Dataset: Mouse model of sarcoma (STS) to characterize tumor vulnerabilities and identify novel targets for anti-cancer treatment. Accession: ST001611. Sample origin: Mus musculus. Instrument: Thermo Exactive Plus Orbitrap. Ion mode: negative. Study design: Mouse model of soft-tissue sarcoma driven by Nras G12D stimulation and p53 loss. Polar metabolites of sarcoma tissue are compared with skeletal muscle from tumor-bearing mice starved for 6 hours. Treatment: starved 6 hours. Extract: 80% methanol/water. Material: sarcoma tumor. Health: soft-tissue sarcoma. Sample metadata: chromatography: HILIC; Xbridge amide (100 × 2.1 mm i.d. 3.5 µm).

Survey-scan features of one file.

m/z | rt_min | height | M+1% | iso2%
134.895 | 1.91 | 4.3e5 | - | -
94.925 | 1.93 | 5.2e5 | - | -
90.028 | 1.95 | 1.5e6 | - | -
217.003 | 1.95 | 1.1e6 | 6 | -
201.026 | 1.95 | 7.4e5 | 12 | 14
115.076 | 1.95 | 3.5e5 | - | -
128.892 | 1.97 | 1.1e6 | 12 | 104
132.886 | 1.97 | 4.5e5 | 10 | 14
155.911 | 1.99 | 1.3e6 | 12 | 76
182.930 | 1.99 | 1.2e6 | 12 | 42
209.949 | 1.99 | 8.4e5 | 13 | 15
144.870 | 1.99 | 4.3e5 | - | -
89.021 | 2.01 | 5.0e5 | - | -
73.029 | 2.01 | 4.3e5 | - | -
389.291 | 2.07 | 7.1e5 | 23 | 3
87.009 | 2.11 | 3.5e6 | - | -
241.012 | 2.11 | 5.8e5 | 8 | 30
142.999 | 2.11 | 4.2e5 | - | -
94.925 | 2.13 | 8.0e5 | - | -
71.014 | 2.13 | 3.8e5 | - | -
89.024 | 2.15 | 1.2e8 | 3 | -
103.040 | 2.15 | 7.0e5 | - | -
146.867 | 2.15 | 4.6e5 | - | -
144.870 | 2.15 | 4.3e5 | - | -
221.012 | 2.17 | 6.7e5 | 7 | 4
187.042 | 2.17 | 3.8e5 | 8 | 7
218.103 | 2.19 | 1.3e6 | 9 | 1
92.928 | 2.19 | 1.1e6 | - | -
309.280 | 2.19 | 3.5e5 | 24 | -
386.328 | 2.21 | 8.6e6 | 23 | 3
416.338 | 2.21 | 3.6e5 | 26 | -
117.056 | 2.21 | 3.6e5 | - | -
362.283 | 2.24 | 3.6e6 | 20 | 32
103.040 | 2.32 | 1.0e6 | - | -
417.322 | 2.32 | 6.7e5 | 28 | 4
89.022 | 2.36 | 1.4e6 | - | -
87.009 | 2.38 | 6.3e6 | - | -
393.278 | 2.38 | 6.3e5 | 25 | 33
196.028 | 2.41 | 1.1e6 | - | -
124.991 | 2.43 | 1.7e6 | - | -
80.917 | 2.43 | 6.2e5 | - | -
89.024 | 2.45 | 1.7e8 | - | -
116.928 | 2.46 | 5.6e5 | - | -
78.919 | 2.46 | 5.4e5 | - | -
122.976 | 2.48 | 8.4e5 | - | -
166.018 | 2.52 | 3.8e6 | 5 | 5
78.919 | 2.52 | 5.0e5 | - | -
124.007 | 2.54 | 4.2e5 | - | -
89.024 | 2.58 | 1.7e8 | - | -
747.520 | 2.64 | 1.3e6 | 45 | 11
241.012 | 2.66 | 1.2e7 | 8 | 33
142.998 | 2.66 | 6.2e6 | 5 | -
885.554 | 2.66 | 3.8e6 | 50 | 20
208.986 | 2.66 | 2.3e6 | 6 | 34
205.035 | 2.66 | 2.3e6 | 7 | -
173.009 | 2.66 | 2.0e6 | 6 | -
883.538 | 2.66 | 8.8e5 | 64 | -
137.987 | 2.66 | 7.0e5 | - | -
129.019 | 2.66 | 5.7e5 | - | -
99.009 | 2.66 | 5.2e5 | - | -
112.988 | 2.66 | 4.5e5 | - | -
111.009 | 2.66 | 4.5e5 | - | -
857.523 | 2.66 | 3.6e5 | 50 | -
71.014 | 2.68 | 6.5e5 | - | -
281.249 | 2.68 | 4.6e5 | - | -
89.024 | 2.72 | 1.9e8 | - | -
121.041 | 2.72 | 1.1e6 | - | -
621.336 | 2.72 | 3.7e5 | 31 | 14
92.928 | 2.74 | 7.3e5 | - | -
94.925 | 2.74 | 5.7e5 | - | -
89.024 | 2.82 | 2.9e8 | - | -
524.278 | 2.82 | 9.7e5 | 31 | -
462.299 | 2.84 | 1.2e6 | 18 | -
464.315 | 2.84 | 8.8e5 | 27 | 6
554.303 | 2.84 | 7.4e5 | 31 | 27
221.012 | 2.86 | 5.3e5 | - | -
89.021 | 2.88 | 2.6e6 | - | -
436.283 | 2.88 | 1.4e6 | 24 | -
558.334 | 2.90 | 2.2e6 | 31 | 34
556.318 | 2.90 | 4.4e5 | 26 | 25
582.378 | 2.92 | 1.4e6 | 31 | 5
89.052 | 2.92 | 6.1e5 | - | -
88.997 | 2.92 | 4.9e5 | - | -
89.033 | 2.94 | 8.2e5 | - | -
101.024 | 2.94 | 4.9e5 | - | -
530.301 | 2.96 | 3.2e6 | 26 | 34
226.996 | 2.96 | 1.3e6 | 7 | 32
277.060 | 2.96 | 8.9e5 | 9 | 32
578.347 | 2.96 | 3.9e5 | 27 | -
554.347 | 2.98 | 3.9e6 | 29 | 5
111.020 | 2.98 | 1.5e6 | 6 | -
612.390 | 2.98 | 9.7e5 | 36 | 9
241.083 | 2.98 | 4.6e5 | 8 | -
89.024 | 3.00 | 4.8e8 | - | -
584.357 | 3.00 | 3.8e6 | 32 | 6
71.014 | 3.02 | 9.3e5 | - | -
89.026 | 3.03 | 1.1e7 | - | -
480.309 | 3.07 | 9.3e5 | - | -
89.024 | 3.09 | 5.6e8 | - | -
87.009 | 3.11 | 1.8e6 | 4 | -
